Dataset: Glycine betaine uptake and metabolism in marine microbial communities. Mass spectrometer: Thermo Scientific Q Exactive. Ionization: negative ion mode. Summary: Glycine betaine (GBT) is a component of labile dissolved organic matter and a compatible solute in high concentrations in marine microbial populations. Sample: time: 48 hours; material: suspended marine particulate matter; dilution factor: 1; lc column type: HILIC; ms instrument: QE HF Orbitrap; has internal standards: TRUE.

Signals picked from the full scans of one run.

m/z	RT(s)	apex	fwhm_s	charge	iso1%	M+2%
129.0910	920	1.7e5	36	-	-	-
66.0085	920	4.1e5	10	-	-	-
65.9972	920	2.6e5	10	-	-	-
222.9144	920	1.8e5	92	-	-	-
60.9587	920	1.6e5	9	-	-	-
96.0079	920	1.5e5	7	-	-	-
204.0887	920	9.9e4	8	-	-	-
110.0429	920	8.9e4	13	-	-	-
117.9275	922	2.7e5	18	-	-	-
88.0028	922	1.4e5	8	-	-	-
158.9926	922	9.7e4	8	-	-	-
67.0290	923	1.6e5	10	-	-	-
163.0616	924	7.3e5	12	-	-	-
133.0590	924	1.4e5	9	-	-	-
225.0893	924	1.2e5	9	-	-	-
89.0231	924	1.1e5	5	-	-	-
76.9688	924	1.1e5	6	-	-	-
158.0074	926	4.9e5	87	-	-	-
72.9919	926	9.4e4	11	-	-	-
61.0093	927	1.9e5	5	-	-	-
256.9109	927	1.8e5	53	-	-	-
92.0323	928	8.6e4	10	-	-	-
214.0794	929	2.0e5	7	-	-	-
140.9645	930	3.5e5	41	-	-	-
227.8865	930	1.6e5	6	-	-	-
131.0352	931	8.7e5	4	-	-	-
130.0400	931	7.6e5	4	-	-	-
121.0508	931	7.2e5	4	-	-	-
61.0036	931	5.4e5	5	-	-	-
61.0173	932	4.2e5	15	-	-	-
80.0105	933	1.6e5	98	-	-	-
80.9155	933	1.3e5	14	-	-	-
61.0049	934	2.1e5	6	-	-	-
61.0166	935	7.1e5	9	-	-	-
60.8695	935	6.5e5	8	-	-	-
61.0358	935	3.7e5	21	-	-	-
166.0535	935	1.2e5	11	-	-	-
112.9980	936	1.5e5	23	-	-	-
60.9819	936	6.7e5	4	-	-	-
117.0184	937	1.8e5	46	-	-	-
98.9656	937	1.1e5	20	-	-	-
213.0725	938	1.7e5	12	-	-	-
82.0286	939	9.0e5	4	-	-	-
81.0446	939	8.7e5	4	-	-	-
82.0398	939	6.9e5	14	-	-	-
124.0505	939	5.9e5	9	-	-	-
86.0235	939	5.6e5	17	-	-	-
107.0432	939	5.4e5	15	-	-	-
65.9972	939	5.1e5	10	-	-	-
98.0235	939	5.0e5	11	-	-	-
138.0662	939	4.8e5	8	-	-	-
76.9868	939	3.2e5	8	-	-	-
173.0824	939	3.2e5	11	-	-	-
69.0081	939	2.4e5	8	-	-	-
160.0620	939	2.0e5	11	-	-	-
108.0555	939	1.7e5	17	-	-	-
139.0502	939	1.6e5	8	-	-	-
100.0029	939	1.2e5	11	-	-	-
87.0075	940	2.8e5	13	-	-	-
85.0283	940	1.3e5	13	-	-	-
158.0464	941	1.4e5	12	-	-	-
102.0548	941	1.0e5	8	-	-	-
209.0087	942	6.9e5	12	-	-	-
66.0085	942	6.8e5	8	-	-	-
108.0191	942	4.2e5	8	-	-	-
165.0185	942	3.9e5	14	-	-	-
123.0188	942	1.5e5	19	-	-	-
123.9010	943	1.5e5	27	-	-	-
162.0664	944	4.7e5	6	-	-	-
121.0396	944	3.6e5	8	-	-	-
149.0459	944	3.1e5	8	-	-	-
133.0396	944	2.6e5	10	-	-	-
119.0604	944	2.1e5	9	-	-	-
205.0727	944	1.8e5	12	-	-	-
164.0821	944	1.4e5	17	-	-	-
346.8774	944	1.2e5	7	-	-	-
92.0242	945	9.2e5	13	-	-	-
171.0668	945	9.1e5	6	-	-	-
105.0446	945	8.7e5	6	-	-	-
118.0400	945	8.5e5	7	-	-	-
157.0511	945	8.3e5	13	-	-	-
163.0616	945	8.3e5	6	-	-	-
134.0349	945	7.9e5	13	-	-	-
122.0348	945	7.4e5	16	-	-	-
159.0667	945	7.3e5	4	-	-	-
90.0085	945	6.9e5	5	-	-	-
121.0508	945	6.4e5	17	-	-	-
150.0663	945	5.7e5	8	-	-	-
123.0553	945	5.6e5	16	-	-	-
175.0618	945	5.6e5	20	-	-	-
107.0239	945	5.4e5	9	-	-	-
186.0778	945	5.3e5	15	-	-	-
187.0619	945	5.1e5	9	-	-	-
147.0666	945	5.1e5	11	-	-	-
93.0082	945	4.5e5	10	-	-	-
202.0730	945	4.2e5	12	-	-	-
144.0557	945	4.0e5	10	-	-	-
116.0243	945	3.9e5	9	-	-	-
160.0507	945	3.7e5	9	-	-	-
216.0888	945	3.7e5	4	-	-	-
119.0240	945	3.6e5	6	-	-	-
146.0350	945	3.3e5	11	-	-	-
198.0780	945	3.2e5	21	-	-	-
184.0621	945	3.1e5	18	-	-	-
173.0461	945	3.0e5	14	-	-	-
210.0781	945	3.0e5	11	-	-	-
190.0729	945	2.8e5	7	-	-	-
161.0459	945	2.8e5	19	-	-	-
89.0133	945	2.7e5	6	-	-	-
213.0888	945	2.6e5	7	-	-	-
201.0777	945	2.4e5	21	-	-	-
60.9574	945	2.4e5	7	-	-	-
191.0933	945	2.3e5	20	-	-	-
200.0935	945	2.2e5	11	-	-	-
174.0666	945	2.2e5	12	-	-	-
185.0825	945	2.1e5	9	-	-	-
96.0555	945	1.8e5	13	-	-	-
142.0400	945	1.7e5	7	-	-	-
135.0302	945	1.6e5	6	-	-	-
211.0732	945	1.5e5	10	-	-	-
203.0933	945	1.4e5	15	-	-	-
183.0668	945	1.3e5	14	-	-	-
179.0568	945	1.3e5	11	-	-	-
138.0298	945	1.2e5	9	-	-	-
138.0186	947	1.7e5	105	-	-	-
72.0079	949	1.9e5	89	-	-	-
114.9351	950	1.9e5	66	-	-	-
88.0028	951	1.5e5	28	-	-	-
214.0801	951	1.4e5	20	-	-	-
66.0085	952	8.2e5	7	-	-	-
97.0395	952	3.7e5	9	-	-	-
152.0456	952	3.1e5	18	-	-	-
113.0345	952	2.1e5	18	-	-	-
165.0774	952	1.9e5	16	-	-	-
166.0614	952	1.8e5	8	-	-	-
134.0714	952	1.8e5	20	-	-	-
127.0501	952	1.7e5	8	-	-	-
96.0079	952	1.6e5	24	-	-	-
188.0571	952	1.4e5	12	-	-	-
112.9981	952	1.3e5	7	-	-	-
111.0189	952	2.9e5	10	-	-	-
110.0348	953	6.0e5	5	-	-	-
95.0239	953	5.8e5	5	-	-	-
111.0552	953	5.2e5	6	-	-	-
125.0345	953	4.1e5	6	-	-	-
138.0662	953	3.7e5	8	-	-	-
140.0456	953	2.3e5	8	-	-	-
80.0105	953	1.5e5	63	-	-	-
225.0895	953	1.4e5	4	-	-	-
193.0724	953	1.4e5	11	-	-	-
105.9347	953	1.4e5	35	-	-	-
178.0615	953	1.3e5	17	-	-	-
139.0503	953	1.2e5	9	-	-	-
129.0295	953	9.8e4	10	-	-	-
162.9592	954	1.5e5	41	-	-	-
227.8849	955	2.1e5	56	-	-	-
61.0367	955	1.5e5	12	-	-	-
166.0535	955	1.3e5	14	-	-	-
60.9666	957	8.0e5	10	-	-	-
60.8695	958	6.6e5	13	-	-	-
213.0726	960	1.3e5	8	-	-	-
107.0239	962	5.1e5	26	-	-	-
99.0188	962	4.4e5	8	-	-	-
138.0662	962	3.6e5	15	-	-	-
214.0800	962	1.5e5	43	-	-	-
286.8885	964	1.1e5	22	-	-	-
135.0553	965	2.1e5	23	-	-	-
112.9981	965	1.2e5	9	-	-	-
61.0270	966	3.6e5	45	-	-	-
101.0232	966	1.4e5	14	-	-	-
94.9919	966	1.2e5	10	-	-	-
129.0910	967	1.5e5	34	-	-	-
147.0666	968	4.3e5	10	-	-	-
123.0188	968	1.5e5	8	-	-	-
203.0932	968	1.4e5	8	-	-	-
60.9567	969	3.5e5	14	-	-	-
158.0464	970	1.8e5	7	-	-	-
89.0133	970	1.7e5	11	-	-	-
94.0286	970	1.5e5	11	-	-	-
191.0932	970	1.3e5	8	-	-	-
161.0824	970	1.0e5	5	-	-	-
204.0887	970	8.6e4	5	-	-	-
131.0352	971	9.2e5	10	-	-	-
163.0617	971	9.1e5	5	-	-	-
92.0242	971	8.6e5	9	-	-	-
122.0348	971	8.2e5	9	-	-	-
121.0508	971	7.8e5	15	-	-	-
157.0511	971	7.8e5	10	-	-	-
130.0399	971	7.5e5	8	-	-	-
171.0667	971	6.5e5	13	-	-	-
159.0667	971	6.3e5	8	-	-	-
133.0509	971	6.0e5	5	-	-	-
175.0618	971	5.8e5	8	-	-	-
90.0085	971	5.2e5	7	-	-	-
189.0774	971	4.6e5	10	-	-	-
177.0774	971	3.9e5	10	-	-	-
172.0621	971	3.3e5	16	-	-	-
93.0082	971	2.8e5	8	-	-	-
116.0243	971	2.6e5	7	-	-	-
190.0728	971	2.2e5	15	-	-	-
